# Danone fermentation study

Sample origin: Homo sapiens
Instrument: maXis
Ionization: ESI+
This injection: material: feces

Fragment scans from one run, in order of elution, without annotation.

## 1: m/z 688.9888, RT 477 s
Top (50-100%):
186.124 687.420
High (20-50%):
117.089 497.282 685.465 687.480
Mid (5-20%):
81.033 115.074 124.933 185.128 211.073 215.145 233.093 233.179 252.187 292.237 307.165 321.136 331.252 337.107 389.252 443.354 447.022 479.247 484.872 487.314 505.333 546.504 549.398 603.404 638.070 645.418 654.552 658.094 673.100 686.487

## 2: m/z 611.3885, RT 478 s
Top (50-100%):
611.390
Mid (5-20%):
87.044 608.374 608.907 609.415
Low (0-5%):
81.032 99.079 115.077 151.110 164.075 164.929 191.115 197.017 200.125 226.957 230.145 238.163 258.155 265.223 273.143 295.153 418.739 443.421 558.212 571.996 574.394 588.904 589.884 591.355 608.049 609.358

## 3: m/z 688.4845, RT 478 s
Top (50-100%):
117.090 175.132 479.266
High (20-50%):
81.030 186.125 197.004 215.146 226.955 233.170 302.208 497.271 606.413
Mid (5-20%):
115.071 167.131 169.010 233.026 244.166 274.191 284.024 313.194 331.212 360.254 363.190 375.248 423.204 429.283 486.822 634.357 685.389 685.471 685.974 686.451 686.945

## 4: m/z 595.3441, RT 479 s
Top (50-100%):
595.346
Mid (5-20%):
539.284 592.408 593.373
Low (0-5%):
87.043 113.094 119.085 123.115 138.093 163.146 171.135 177.110 184.889 211.021 226.947 231.073 232.129 252.886 273.132 282.138 311.313 323.088 356.198 379.262 457.242 460.236 465.208 521.286 521.427 540.287 540.321 543.254 578.553 588.271 592.453 593.425

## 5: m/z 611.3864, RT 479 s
Top (50-100%):
611.389
Mid (5-20%):
87.044
Low (0-5%):
200.950 203.125 206.149 222.155 241.072 265.187 299.114 313.195 331.180 352.888 384.371 415.232 417.402 435.211 459.349 469.312 477.264 477.715 559.266 591.407 604.417 607.421 607.962 608.319 608.389 608.504 608.913 609.424

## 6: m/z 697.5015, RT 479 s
Top (50-100%):
117.090 175.134 186.126 389.262 697.496
High (20-50%):
90.976 99.079 101.098 200.957 215.143 244.169 273.182 337.094 361.751 442.229 447.296 459.322 505.334 564.381 656.160 659.480 679.199 679.468 689.502 691.575 693.191 694.425 695.473 695.999

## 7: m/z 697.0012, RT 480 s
Top (50-100%):
186.123 233.175 563.383 697.005
High (20-50%):
81.029 111.048 132.987 175.135 331.239 505.343 621.424 679.450 687.002 688.985 689.492 693.487 695.468
Mid (5-20%):
90.975 99.080 216.145 244.149 289.190 291.222 360.257 389.252 437.162 447.299 695.393

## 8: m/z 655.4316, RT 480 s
Top (50-100%):
585.409 655.430
High (20-50%):
337.101 338.106
Mid (5-20%):
123.117 158.964 159.002 189.107 191.063 198.861 214.135 229.092 287.186 399.885 417.510 432.292 469.356 509.320 586.403 586.432 595.418 596.355 607.400 608.393 629.462 637.252 652.413 652.745 653.391 653.467 653.530
Low (0-5%):
124.079 336.340 407.765 565.403

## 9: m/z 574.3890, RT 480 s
Top (50-100%):
574.392
High (20-50%):
157.124
Mid (5-20%):
76.056 101.093 127.150 132.104 137.118 165.019 177.058 177.115 184.891 233.168 251.095 260.236 261.114 279.209 297.093 301.203 314.089 317.933 337.091 365.136 401.289 412.239 431.239 449.325 453.265 459.284 507.334 538.813 539.370 555.413 557.457 571.420 572.350

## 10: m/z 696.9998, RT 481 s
Top (50-100%):
117.089 175.133 233.176 337.101 389.252 688.987 696.996
High (20-50%):
81.030 87.044 105.037 157.106 186.125 215.149 226.946 244.172 255.154 273.188 273.701 311.217 388.058 447.286 505.338 563.368 563.419 621.412 663.446 679.462 695.376 695.437

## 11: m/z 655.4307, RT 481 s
Top (50-100%):
585.412 655.434
High (20-50%):
337.104 338.106
Mid (5-20%):
87.046 137.089 155.105 215.140 244.143 347.205 351.198 355.250 545.365 586.419 588.422 604.406 607.419 620.386 635.431 652.081 652.447 652.943 653.413
Low (0-5%):
89.059 116.004 168.073 175.138 181.121 219.173 246.018 258.168 339.111 423.333 523.407 585.768 587.412

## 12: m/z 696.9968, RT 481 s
Top (50-100%):
117.091 697.002
High (20-50%):
115.076 157.104 186.123 215.150 233.174 244.161 331.235 505.333 603.407 679.461
Mid (5-20%):
197.122 247.204 311.291 313.200 360.234 389.255 496.147 532.480 561.349 622.421 661.454 693.505 695.472

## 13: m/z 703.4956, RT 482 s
Top (50-100%):
699.979 700.481
High (20-50%):
700.984
Mid (5-20%):
699.481 701.483 703.496
Low (0-5%):
365.140

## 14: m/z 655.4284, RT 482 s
Top (50-100%):
337.107 338.106 652.457
High (20-50%):
140.113 167.108 185.062 212.069 223.985 251.107 277.237 293.141 313.269 355.191 449.301 487.324 578.351 585.430 596.451 608.394 651.439 652.738 652.937 653.082
Mid (5-20%):
87.042 153.086 241.117 289.188 302.205 305.913 311.289 503.312 511.842 523.215 601.958 652.377 653.466

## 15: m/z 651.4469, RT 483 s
Top (50-100%):
337.104 651.440
High (20-50%):
338.109
Mid (5-20%):
201.082 211.097 216.924 252.886 270.021 310.836 311.292 339.110 395.359 463.236 475.265 480.316 585.410 587.401 608.382 628.050 649.448
Low (0-5%):
87.045 149.090 168.168 184.887 208.106 215.141 220.108 261.111 287.875 338.058 360.765 387.235 446.826 626.380 648.372

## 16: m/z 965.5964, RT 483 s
Top (50-100%):
965.589
Mid (5-20%):
90.979 106.965 119.081 143.087 162.998 164.932 177.056 212.080 226.958 238.964 253.875 286.831 303.188 312.827 316.032 330.854 333.198 336.908 390.961 458.854 472.927 476.826 489.348 537.379 591.460 621.445 649.393 685.464 712.807 743.501 792.633 944.045 961.045 961.593 963.080

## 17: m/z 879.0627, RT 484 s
Top (50-100%):
877.540
High (20-50%):
876.602 879.056
Mid (5-20%):
85.102 90.977 158.965 197.028 204.061 250.254 254.157 262.839 266.876 275.218 320.871 328.301 333.202 349.183 365.137 376.972 404.917 406.128 423.100 429.268 438.366 439.195 463.344 481.264 482.371 574.823 743.413 744.850 874.591 875.558 876.351 877.106 877.466

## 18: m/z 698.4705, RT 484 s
Top (50-100%):
698.471
Mid (5-20%):
175.133 186.125 244.162 264.188 293.220 694.477 695.398 695.466 695.980 696.473
Low (0-5%):
115.072 140.073 183.219 230.808 231.165 237.018 243.160 273.177 332.236 333.178 337.103 429.310 430.919 447.299 531.156 563.376 621.763 687.494

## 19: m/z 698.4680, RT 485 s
Top (50-100%):
698.472
Mid (5-20%):
337.104 695.470
Low (0-5%):
81.031 87.043 115.081 169.028 175.130 185.112 215.010 215.142 226.958 235.158 273.193 311.188 315.228 328.081 365.132 367.064 388.236 447.287 505.333 506.349 531.410 563.381 664.695 689.004 694.452 695.435 695.928 695.973 696.466 696.670

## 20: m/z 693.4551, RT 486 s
Top (50-100%):
693.459
Mid (5-20%):
211.092 337.104 505.349 691.433 691.506
Low (0-5%):
81.030 101.070 171.103 176.137 184.888 189.108 211.029 244.167 257.042 261.170 277.222 323.085 350.195 365.140 378.239 383.149 389.250 398.250 409.271 419.238 437.218 446.296 506.352 507.367 527.740 563.383 605.453 638.366 678.440

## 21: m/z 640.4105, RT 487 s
Top (50-100%):
640.412
Mid (5-20%):
87.045 337.105 338.111 637.330 637.375 637.940 638.428
Low (0-5%):
101.063 113.058 175.132 183.068 184.886 200.110 261.137 277.160 279.067 306.165 325.208 339.711 345.224 365.139 459.326 469.365 472.310 550.856 563.282 603.339 617.381 636.934 637.446 637.799 638.353 638.596

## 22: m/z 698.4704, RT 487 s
Top (50-100%):
698.470
Mid (5-20%):
329.241 337.107 365.133 384.326 401.351 695.473
Low (0-5%):
99.080 101.059 157.122 177.088 177.178 185.116 226.946 259.069 265.249 349.043 389.271 443.268 446.288 446.795 505.349 506.097 506.331 510.387 662.448 663.964 665.609 683.607 694.502 695.419 696.003 696.432

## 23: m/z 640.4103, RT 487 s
Top (50-100%):
640.408
Mid (5-20%):
325.199 337.107 637.929 638.438
Low (0-5%):
87.047 88.046 188.073 200.157 250.038 258.165 283.264 323.736 345.231 398.210 417.238 457.275 501.337 602.141 617.410 637.380 637.433 638.072 638.364

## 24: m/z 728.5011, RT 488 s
Top (50-100%):
728.497
Mid (5-20%):
244.165 724.606 725.470 725.608 726.029 726.519
Low (0-5%):
117.086 121.098 186.123 264.171 273.187 302.202 365.143 403.256 417.105 447.305 454.896 504.381 531.333 635.344 698.951 724.236 724.477 724.804 724.972 725.097 725.833 726.165 726.410 726.466 726.599 726.815 726.871

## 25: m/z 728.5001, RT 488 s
Top (50-100%):
728.500
Mid (5-20%):
724.606 725.497 725.615 726.521
Low (0-5%):
117.089 175.136 186.125 195.148 215.147 244.170 331.229 357.277 389.772 409.397 429.283 447.247 471.856 641.610 684.450 712.530 718.518 722.943 724.466 724.978 725.089 725.828 725.975 726.026 726.165 726.616 726.679

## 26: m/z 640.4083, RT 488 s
Top (50-100%):
640.410
Mid (5-20%):
87.044 617.413 637.932 638.445
Low (0-5%):
100.089 125.136 170.090 200.123 218.079 226.948 229.149 239.238 279.232 316.197 325.195 325.235 336.911 337.099 455.271 559.352 573.372 575.199 588.371 603.825 605.441 631.501 637.339 637.435 637.499 638.386 638.877

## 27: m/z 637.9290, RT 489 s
Top (50-100%):
87.045 325.200 337.106 430.910 635.383 637.931
High (20-50%):
117.091 226.949 326.197 617.403 617.909 635.429 636.424
Mid (5-20%):
145.079 181.051 236.097 258.161 270.183 298.840 312.298 327.216 441.916 473.275 481.345 551.302

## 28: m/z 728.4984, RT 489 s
Top (50-100%):
728.499
Low (0-5%):
81.030 117.091 175.132 176.137 186.129 215.149 233.173 244.165 270.990 291.215 337.102 357.282 389.245 563.370 619.406 621.428 679.471 717.506 724.443 724.632 724.963 725.012 725.471 725.596 725.831 726.021 726.458 726.512 726.838

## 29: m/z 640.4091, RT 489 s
Top (50-100%):
640.408
Mid (5-20%):
87.043 325.197 637.419 637.927 638.450
Low (0-5%):
88.048 90.976 116.070 123.038 137.133 161.081 175.136 185.031 200.122 229.146 252.885 317.163 318.868 337.093 388.346 481.357 552.390 589.656 610.420 617.891 621.577 622.664 637.879 638.372 638.617

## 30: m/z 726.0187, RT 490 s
Top (50-100%):
723.394 723.601 726.017
High (20-50%):
117.092 175.130 233.177 724.394 724.473
Mid (5-20%):
81.031 87.045 99.082 101.097 176.133 244.163 252.877 273.183 295.187 353.184 391.249 430.290 505.331 621.304 621.433 640.880 679.456 680.484 705.474 717.511 718.009 722.517 723.530

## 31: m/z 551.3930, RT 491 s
Top (50-100%):
551.389
Mid (5-20%):
549.379
Low (0-5%):
83.055 84.080 87.043 90.976 102.076 105.078 108.085 109.102 133.099 174.137 178.108 198.957 219.173 223.114 245.226 251.143 264.230 267.204 294.149 298.351 337.098 359.248 366.962 398.310 399.300 452.226 461.345 469.349 484.949 489.242 491.368 506.326 548.403 549.834

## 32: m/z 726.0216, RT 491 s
Top (50-100%):
723.399 724.466 726.023
High (20-50%):
117.092 360.254 447.290 722.492 723.535 724.394
Mid (5-20%):
166.132 175.133 198.118 215.149 233.169 244.163 337.107 340.238 365.132 429.292 505.342 593.330 621.416 679.464 687.448 723.480 723.623

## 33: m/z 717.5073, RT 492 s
Top (50-100%):
117.091 186.124 215.145 505.334
High (20-50%):
81.031 175.132 244.164 273.191 389.251 429.281 563.376
Mid (5-20%):
99.084 157.115 176.143 197.113 215.176 234.183 235.169 252.874 287.185 302.209 331.205 371.247 447.296 448.294 457.277 506.342 542.841 553.370 561.362 621.413 622.427 679.454 683.454 714.451 715.457

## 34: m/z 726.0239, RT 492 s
Top (50-100%):
723.392 724.468 726.021
High (20-50%):
117.090 186.121 233.180 389.249 447.291 563.377 717.497 722.584 723.490 723.586 724.383
Mid (5-20%):
99.077 115.074 175.133 215.144 273.184 291.211 328.749 331.211 447.327 503.326 564.380 593.321 621.324 622.317 718.001 722.636

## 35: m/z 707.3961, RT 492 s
Top (50-100%):
707.399
Mid (5-20%):
117.092 175.131 233.173 365.136 651.336 652.342 703.529 703.635 704.632 705.646
Low (0-5%):
87.046 101.098 108.084 118.092 158.959 205.142 212.111 246.154 291.218 313.232 366.146 453.190 477.207 483.256 506.285 578.280 585.098 595.272 634.320 653.342 703.453 704.494 705.379 705.449 705.521

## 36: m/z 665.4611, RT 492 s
Top (50-100%):
665.464
High (20-50%):
663.463
Mid (5-20%):
158.957 159.076 175.128 184.887 226.948 235.037 249.075 252.873 254.882 256.963 280.700 309.275 325.186 336.966 337.273 362.924 365.133 365.223 366.142 409.223 477.346 532.359 626.916 651.519 662.424 662.947 663.283 663.896
Low (0-5%):
115.077 153.128 165.090 185.886 309.162 489.399

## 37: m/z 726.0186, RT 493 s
Top (50-100%):
723.389 724.465
High (20-50%):
667.332 722.593 723.591 724.400 726.016
Mid (5-20%):
99.078 117.090 175.133 233.176 244.166 273.186 302.211 389.251 419.204 448.298 505.332 506.337 524.823 611.263 612.281 621.419 663.364 668.337 717.512 723.506 724.343

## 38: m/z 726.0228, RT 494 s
Top (50-100%):
723.398 726.033
High (20-50%):
722.579 724.411 724.430 724.468
Mid (5-20%):
115.075 117.089 175.134 206.144 233.174 255.155 273.186 291.219 313.198 331.207 389.252 448.297 563.370 599.432 611.268 662.429 667.327 679.462 718.014 722.479 723.507 723.584 724.044

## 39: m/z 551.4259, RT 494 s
Top (50-100%):
107.082 133.099 277.225 486.345 548.394 549.295 549.337 549.378 551.432
High (20-50%):
83.085 105.071 106.072 107.964 108.054 120.082 128.061 135.119 145.101 157.100 159.119 202.139 264.930 273.030 295.225 298.333 339.287 380.356 449.254 473.396 485.320 485.357 524.678 537.427 537.492 548.345 549.678

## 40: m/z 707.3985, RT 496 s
Top (50-100%):
707.398
Mid (5-20%):
365.137 651.334
Low (0-5%):
108.085 117.090 175.134 233.180 242.287 262.196 268.002 305.052 337.107 349.134 366.137 449.219 475.201 505.277 526.828 563.093 577.270 578.273 595.285 599.435 607.352 652.335 669.446 670.430 703.513 703.613 703.962 704.474 704.530 704.636 705.249 705.451 705.543
